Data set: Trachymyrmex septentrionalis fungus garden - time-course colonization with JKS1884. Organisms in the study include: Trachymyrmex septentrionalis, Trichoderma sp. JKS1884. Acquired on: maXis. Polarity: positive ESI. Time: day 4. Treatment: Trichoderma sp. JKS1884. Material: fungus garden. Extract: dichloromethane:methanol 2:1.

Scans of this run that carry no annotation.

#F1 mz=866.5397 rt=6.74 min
ABUNDANT (>50%): 296.1978, 355.1996, 381.2473, 440.2467, 454.2650, 626.4243, 681.3912. LESS ABUNDANT (10-50%): 256.1294, 369.2141, 455.2653, 509.3077, 612.4114, 627.4231, 667.3788.

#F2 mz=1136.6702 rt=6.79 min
ABUNDANT (>50%): 468.2804, 695.4102. LESS ABUNDANT (10-50%): 256.1273, 369.2122, 454.2670, 469.2842, 596.3419, 681.3958, 696.4106, 766.4540, 767.4502, 851.5046, 852.5015. LOW ABUNDANCE (<10%): 370.2166.

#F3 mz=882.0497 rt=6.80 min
ABUNDANT (>50%): 369.2130, 468.2812, 626.4220. LESS ABUNDANT (10-50%): 256.1308, 296.1953, 355.1954, 381.2493, 454.2648, 469.2834, 627.4252, 648.4023, 681.3918, 695.4094, 851.4958.

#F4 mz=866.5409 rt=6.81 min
ABUNDANT (>50%): 369.2153, 381.2482, 454.2664, 626.4241, 681.3912. LESS ABUNDANT (10-50%): 256.1285, 296.1982, 355.1984, 440.2509, 468.2817, 509.3106, 612.4062, 627.4224, 682.3903.

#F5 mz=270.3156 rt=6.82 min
ABUNDANT (>50%): 270.3133. LESS ABUNDANT (10-50%): 138.0920, 173.1389, 195.1168. LOW ABUNDANCE (<10%): 107.0909, 120.0628, 121.1031, 133.1024, 145.0343, 146.1123, 155.0879, 156.1096, 174.1159, 196.1224.

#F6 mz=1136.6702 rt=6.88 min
ABUNDANT (>50%): 468.2806, 695.4077. LESS ABUNDANT (10-50%): 270.1439, 369.2133, 469.2827, 596.3386, 597.3411, 696.4143, 766.4459, 851.4980. LOW ABUNDANCE (<10%): 383.2268, 681.3901, 767.4480, 852.5044.

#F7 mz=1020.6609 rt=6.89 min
ABUNDANT (>50%): 1020.6628. LOW ABUNDANCE (<10%): 173.1339, 184.0812, 194.1256, 195.0983, 296.1948, 335.2244, 366.2377, 427.2048, 440.2485, 648.4049, 774.5071, 775.4890, 1018.6329.

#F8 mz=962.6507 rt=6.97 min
ABUNDANT (>50%): 962.6561. LOW ABUNDANCE (<10%): 133.1037, 184.0741, 256.1288, 366.2408, 369.2148, 370.2005, 465.3019, 468.2769, 469.2655, 490.3222, 553.3334, 590.3600, 758.5178.

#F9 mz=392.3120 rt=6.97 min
ABUNDANT (>50%): 262.1777. LESS ABUNDANT (10-50%): 151.0998, 157.1029, 164.1042, 178.1223, 192.1367, 207.1138, 209.1360, 235.1486, 249.1723, 250.1736, 263.1778, 281.1903, 374.3076.

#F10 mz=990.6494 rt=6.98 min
ABUNDANT (>50%): 990.6458. LOW ABUNDANCE (<10%): 241.1549, 354.2426, 453.3038, 454.3072, 510.3306, 519.2552, 520.2592, 744.4957, 745.5062, 746.5091, 930.6269, 931.6335, 988.6442.

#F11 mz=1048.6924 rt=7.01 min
ABUNDANT (>50%): 1048.6912. LOW ABUNDANCE (<10%): 184.0747, 195.1025, 355.1988, 368.2519, 454.2691, 468.2753, 468.3229, 524.3420, 525.3438, 758.5164, 759.5171, 760.5128, 944.6392.

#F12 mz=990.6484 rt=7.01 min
ABUNDANT (>50%): 990.6502. LOW ABUNDANCE (<10%): 171.1176, 184.0740, 276.1822, 517.3436, 519.2589, 520.2657, 653.3439, 744.4963, 745.5087, 752.9312, 930.6237, 931.6287, 988.6362.

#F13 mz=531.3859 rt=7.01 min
ABUNDANT (>50%): 531.3843. LESS ABUNDANT (10-50%): 307.1086, 363.1684. LOW ABUNDANCE (<10%): 109.1082, 191.1112, 251.0484, 285.3322, 308.1141, 311.1526, 319.2272, 347.2564, 364.1780, 370.3320, 419.2392.

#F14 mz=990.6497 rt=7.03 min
ABUNDANT (>50%): 990.6484. LOW ABUNDANCE (<10%): 245.1537, 368.2527, 369.2098, 369.2589, 468.3252, 519.2574, 520.2677, 744.5023, 745.4927, 746.5012, 930.6263, 931.6259, 988.6422.

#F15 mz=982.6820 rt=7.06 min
ABUNDANT (>50%): 368.2526, 467.3216, 524.3447. LESS ABUNDANT (10-50%): 255.1709, 270.2164, 340.2580, 346.2584, 369.2590, 468.3235, 525.3469, 637.4282. LOW ABUNDANCE (<10%): 213.1977, 341.2579, 453.3056.

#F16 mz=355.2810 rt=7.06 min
ABUNDANT (>50%): 355.2812. LESS ABUNDANT (10-50%): 206.1922. LOW ABUNDANCE (<10%): 107.0946, 109.1053, 121.0901, 125.0059, 131.0922, 141.1286, 147.1200, 184.0730, 185.0777, 234.2179, 282.3210, 336.3636.

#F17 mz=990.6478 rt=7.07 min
ABUNDANT (>50%): 990.6485. LOW ABUNDANCE (<10%): 453.3006, 510.3261, 744.4995, 745.5027, 930.6257, 931.6233.

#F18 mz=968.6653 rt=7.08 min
ABUNDANT (>50%): 368.2531, 453.3068, 510.3272. LESS ABUNDANT (10-50%): 255.1703, 270.2173, 340.2583, 346.2574, 369.2571, 454.3095, 511.3300, 623.4120. LOW ABUNDANCE (<10%): 213.1968, 256.1664, 516.3657.

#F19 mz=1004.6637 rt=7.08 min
ABUNDANT (>50%): 1004.6638. LESS ABUNDANT (10-50%): 1002.6486. LOW ABUNDANCE (<10%): 369.2099, 381.2466, 440.2448, 449.2993, 454.2618, 455.2722, 626.4186, 756.4945, 758.5182, 759.5037, 760.5179, 945.6423.

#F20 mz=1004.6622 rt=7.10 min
ABUNDANT (>50%): 1002.6506, 1004.6600. LOW ABUNDANCE (<10%): 184.0686, 296.1955, 440.2481, 454.2595, 756.5128, 757.5011, 758.5180, 759.5094, 944.6513.

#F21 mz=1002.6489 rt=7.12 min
ABUNDANT (>50%): 1002.6498. LOW ABUNDANCE (<10%): 231.2059, 253.1532, 341.2079, 355.1920, 441.2607, 455.2890, 667.3951, 756.4960, 756.5405, 757.5070, 758.5014, 759.5148, 945.6597.

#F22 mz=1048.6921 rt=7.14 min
ABUNDANT (>50%): 1048.6925. LOW ABUNDANCE (<10%): 184.0753, 256.1331, 355.1954, 368.2541, 369.2661, 468.2775, 469.2656, 539.3107, 758.5137, 759.5100, 944.6450, 945.6320, 1046.6726.

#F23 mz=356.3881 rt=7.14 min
ABUNDANT (>50%): 338.3774. LESS ABUNDANT (10-50%): 296.3299, 297.3332, 339.3806, 356.3863. LOW ABUNDANCE (<10%): 100.1164, 184.0749, 206.1919, 354.3739, 354.4094.

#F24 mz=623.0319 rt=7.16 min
ABUNDANT (>50%): 540.0062, 623.0328. LESS ABUNDANT (10-50%): 393.9698, 413.9764, 415.9726, 455.9876, 475.9940, 477.9907, 541.0085, 558.0167. LOW ABUNDANCE (<10%): 289.9436, 331.9532, 351.9595, 457.9813.

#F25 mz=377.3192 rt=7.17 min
ABUNDANT (>50%): 157.1044, 159.1195. LESS ABUNDANT (10-50%): 149.1354, 377.3210. LOW ABUNDANCE (<10%): 107.0888, 121.1057, 142.0823, 158.1070, 160.1233, 171.1200, 237.1649, 251.1835, 252.1856, 253.1953.

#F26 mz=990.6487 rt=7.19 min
ABUNDANT (>50%): 990.6495. LOW ABUNDANCE (<10%): 511.3286, 744.5016, 745.5084, 746.5074, 930.6303, 931.6353.

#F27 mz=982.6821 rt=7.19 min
ABUNDANT (>50%): 368.2540, 467.3227, 524.3447. LESS ABUNDANT (10-50%): 255.1712, 270.2187, 340.2588, 346.2581, 369.2579, 468.3258, 525.3470, 637.4313. LOW ABUNDANCE (<10%): 459.3431, 516.3618, 736.5371.

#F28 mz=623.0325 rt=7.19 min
ABUNDANT (>50%): 540.0054, 623.0323. LESS ABUNDANT (10-50%): 331.9542, 393.9707, 413.9776, 415.9717, 455.9876, 475.9935, 477.9883, 541.0099, 558.0164. LOW ABUNDANCE (<10%): 289.9430, 351.9598, 559.0187.

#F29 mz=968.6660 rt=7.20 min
ABUNDANT (>50%): 368.2538, 453.3069, 510.3269. LESS ABUNDANT (10-50%): 255.1710, 270.2178, 340.2582, 346.2558, 369.2585, 454.3086, 467.3201, 511.3324, 524.3431, 623.4146. LOW ABUNDANCE (<10%): 213.1979.

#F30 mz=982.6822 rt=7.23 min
ABUNDANT (>50%): 368.2534, 467.3218, 524.3432. LESS ABUNDANT (10-50%): 255.1710, 270.2177, 340.2585, 346.2587, 369.2562, 468.3250, 525.3470, 637.4282. LOW ABUNDANCE (<10%): 213.1977, 459.3402, 516.3644.

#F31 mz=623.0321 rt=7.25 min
ABUNDANT (>50%): 540.0051, 623.0320. LESS ABUNDANT (10-50%): 331.9528, 393.9707, 413.9767, 415.9711, 455.9854, 475.9942, 477.9881, 558.0155. LOW ABUNDANCE (<10%): 289.9436, 351.9576, 457.9821, 541.0087.

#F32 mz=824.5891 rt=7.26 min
ABUNDANT (>50%): 236.1494, 512.3577, 772.5725. LESS ABUNDANT (10-50%): 184.0765, 442.2810, 494.3465, 496.3615, 513.3585, 718.4948, 719.4890, 756.5757, 757.5866, 773.5703, 788.5679.

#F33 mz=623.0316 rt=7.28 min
ABUNDANT (>50%): 540.0058, 623.0325. LESS ABUNDANT (10-50%): 393.9711, 413.9749, 415.9725, 455.9870, 475.9929, 477.9886, 558.0176. LOW ABUNDANCE (<10%): 289.9438, 331.9532, 351.9577, 478.9841, 541.0104.

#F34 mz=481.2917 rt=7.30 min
ABUNDANT (>50%): 355.2231, 481.2909. LESS ABUNDANT (10-50%): 356.2263. LOW ABUNDANCE (<10%): 373.2331.

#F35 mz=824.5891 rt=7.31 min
ABUNDANT (>50%): 236.1497, 496.3616, 512.3564, 678.4557, 772.5751. LESS ABUNDANT (10-50%): 184.0755, 402.2484, 494.3446, 513.3618, 662.4607, 679.4621, 756.5781, 773.5797, 788.5700.

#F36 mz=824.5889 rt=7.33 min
ABUNDANT (>50%): 236.1492, 402.2485, 512.3573, 678.4560, 772.5677. LESS ABUNDANT (10-50%): 184.0744, 494.3470, 496.3605, 513.3548, 662.4603, 663.4659, 679.4597, 773.5767, 788.5710.

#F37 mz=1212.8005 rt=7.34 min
ABUNDANT (>50%): 368.2537, 467.3214, 524.3426, 576.3732, 637.4271. LESS ABUNDANT (10-50%): 270.2178, 369.2575, 468.3250, 525.3469, 577.3771, 638.4297, 689.4576, 746.4807, 747.4818.

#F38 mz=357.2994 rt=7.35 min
ABUNDANT (>50%): 121.1058, 184.0757, 206.1907. LESS ABUNDANT (10-50%): 95.0927, 107.0886, 109.1052, 123.1200, 135.1212, 149.1365, 205.1989, 247.2432, 265.2516, 338.3816, 339.2871.

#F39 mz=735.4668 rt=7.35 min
ABUNDANT (>50%): 184.0751. LESS ABUNDANT (10-50%): 185.0791, 263.1249, 335.2162, 407.2411, 423.2317, 487.2654, 557.3398, 575.3607, 647.3763. LOW ABUNDANCE (<10%): 317.2096, 333.2012, 463.2650, 607.3419.

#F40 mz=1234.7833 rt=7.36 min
ABUNDANT (>50%): 1234.7874. LESS ABUNDANT (10-50%): 1190.7943, 1191.7941. LOW ABUNDANCE (<10%): 184.0722, 368.2522, 455.2526, 524.3494, 758.5125, 759.5205, 806.5708, 944.6502, 1130.7827, 1192.7966, 1232.7780.

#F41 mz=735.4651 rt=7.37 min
ABUNDANT (>50%): 184.0748, 447.2349. LESS ABUNDANT (10-50%): 207.1004, 263.1262, 423.2325, 445.2549, 461.2523, 463.2642, 557.3485, 573.3386, 575.3560, 607.3476, 647.3746, 735.4688.

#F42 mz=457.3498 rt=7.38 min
ABUNDANT (>50%): 457.3470. LESS ABUNDANT (10-50%): 165.0932, 421.3482, 439.3614, 455.3468. LOW ABUNDANCE (<10%): 149.1358, 175.1143, 175.1501, 176.1544, 177.1642, 193.1599, 205.1245, 422.3449, 437.3380.

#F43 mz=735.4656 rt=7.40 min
ABUNDANT (>50%): 184.0749, 447.2346. LESS ABUNDANT (10-50%): 207.1010, 335.1461, 407.2400, 423.2354, 435.2353, 448.2377, 461.2502, 487.2648, 575.3539, 589.3682, 607.3448, 647.3768.

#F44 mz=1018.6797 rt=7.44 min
ABUNDANT (>50%): 1018.6813. LOW ABUNDANCE (<10%): 184.0735, 207.1001, 211.1325, 351.1941, 368.2495, 538.3498, 744.5060, 772.5311, 773.5392, 840.5090, 931.6221, 958.6578, 1016.6618.

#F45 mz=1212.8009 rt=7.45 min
ABUNDANT (>50%): 368.2541, 467.3211, 524.3440, 576.3733, 637.4282, 746.4789. LESS ABUNDANT (10-50%): 270.2181, 468.3259, 525.3459, 577.3779, 638.4304, 689.4603, 736.5338, 747.4837.

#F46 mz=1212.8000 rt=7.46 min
ABUNDANT (>50%): 368.2524, 467.3213, 524.3423, 576.3737. LESS ABUNDANT (10-50%): 270.2166, 468.3250, 525.3445, 577.3777, 637.4279, 638.4291, 689.4572, 736.5319, 746.4807, 747.4811.

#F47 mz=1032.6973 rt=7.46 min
ABUNDANT (>50%): 1032.6962. LESS ABUNDANT (10-50%): 758.5117, 1030.6870. LOW ABUNDANCE (<10%): 184.0761, 207.0992, 256.1318, 325.2077, 355.2031, 440.2524, 553.2567, 667.3719, 759.5198, 944.6406, 945.6445.

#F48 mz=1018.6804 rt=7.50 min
ABUNDANT (>50%): 1018.6805. LOW ABUNDANCE (<10%): 184.0757, 369.2099, 440.2515, 744.5000, 745.5045, 746.5126, 772.5316, 773.5457, 930.6225, 931.6366.

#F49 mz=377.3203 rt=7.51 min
ABUNDANT (>50%): 157.1039, 377.3178. LESS ABUNDANT (10-50%): 107.0925, 121.1059, 142.0796, 158.1084, 159.1196, 251.1772, 311.2958, 375.3010. LOW ABUNDANCE (<10%): 102.0957, 137.1349, 198.1437, 250.1709.

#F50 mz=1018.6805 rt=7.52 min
ABUNDANT (>50%): 1018.6829. LOW ABUNDANCE (<10%): 173.1378, 184.0773, 228.1312, 296.1928, 325.2174, 355.1944, 536.6081, 744.5021, 745.5098, 772.5286, 773.5389, 958.6573, 959.6583.

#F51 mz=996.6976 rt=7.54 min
ABUNDANT (>50%): 270.2176, 354.2360, 382.2678, 453.3063, 481.3364, 510.3329, 538.3603. LESS ABUNDANT (10-50%): 241.1547, 255.1718, 326.2442, 355.2759, 368.2490, 467.3203, 482.3412.

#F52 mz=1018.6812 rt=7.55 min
ABUNDANT (>50%): 1018.6776. LOW ABUNDANCE (<10%): 184.0747, 195.1038, 214.1463, 355.2064, 383.2583, 393.3183, 461.3504, 505.3286, 536.6107, 553.2893, 590.3686, 772.5203, 773.5351.

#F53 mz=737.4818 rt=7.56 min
ABUNDANT (>50%): 184.0752. LESS ABUNDANT (10-50%): 207.1015, 211.0612, 223.1317, 263.1270, 322.1392, 335.1425, 405.2283, 407.2421, 423.2297, 447.2347, 573.3381, 577.3721, 737.4853.

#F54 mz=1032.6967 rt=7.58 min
ABUNDANT (>50%): 1032.6947. LOW ABUNDANCE (<10%): 184.0753, 256.1256, 296.1918, 440.2472, 454.2653, 590.3528, 593.2778, 681.3918, 758.5109, 759.5126, 944.6450, 945.6465, 1030.6777.

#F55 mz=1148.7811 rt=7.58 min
ABUNDANT (>50%): 1148.7845. LOW ABUNDANCE (<10%): 229.1571, 251.1254, 369.1984, 469.2786, 525.3399, 539.3175, 567.3521, 589.5540, 758.5193, 759.4891, 759.5254, 944.6468, 1146.7639.

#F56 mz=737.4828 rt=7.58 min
ABUNDANT (>50%): 184.0746, 447.2354. LESS ABUNDANT (10-50%): 207.0991, 263.1241, 335.1455, 435.2302, 448.2356, 461.2500, 559.3599, 573.3433, 577.3668, 607.3450, 608.3456, 737.4841.

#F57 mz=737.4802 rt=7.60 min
ABUNDANT (>50%): 184.0755, 447.2328. LESS ABUNDANT (10-50%): 207.1008, 263.1239, 423.2336, 435.2333, 445.2597, 448.2411, 461.2524, 573.3372, 577.3694, 607.3437, 608.3482, 737.4782.

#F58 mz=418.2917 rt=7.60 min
ABUNDANT (>50%): 418.2933. LESS ABUNDANT (10-50%): 173.1326, 306.1701. LOW ABUNDANCE (<10%): 144.1061, 149.1426, 184.0732, 185.0856, 189.1743, 244.0772, 247.1483, 304.1280, 311.1900, 321.2389, 336.2277.

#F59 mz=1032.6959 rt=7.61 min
ABUNDANT (>50%): 1032.6967. LOW ABUNDANCE (<10%): 758.5175, 759.5192, 944.6461, 945.6455, 1030.6830.

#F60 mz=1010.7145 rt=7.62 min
ABUNDANT (>50%): 368.2535, 467.3221, 524.3439. LESS ABUNDANT (10-50%): 255.1709, 270.2177, 340.2593, 369.2567, 374.2888, 468.3250, 525.3466, 544.3951, 637.4281. LOW ABUNDANCE (<10%): 487.3715, 638.4323.
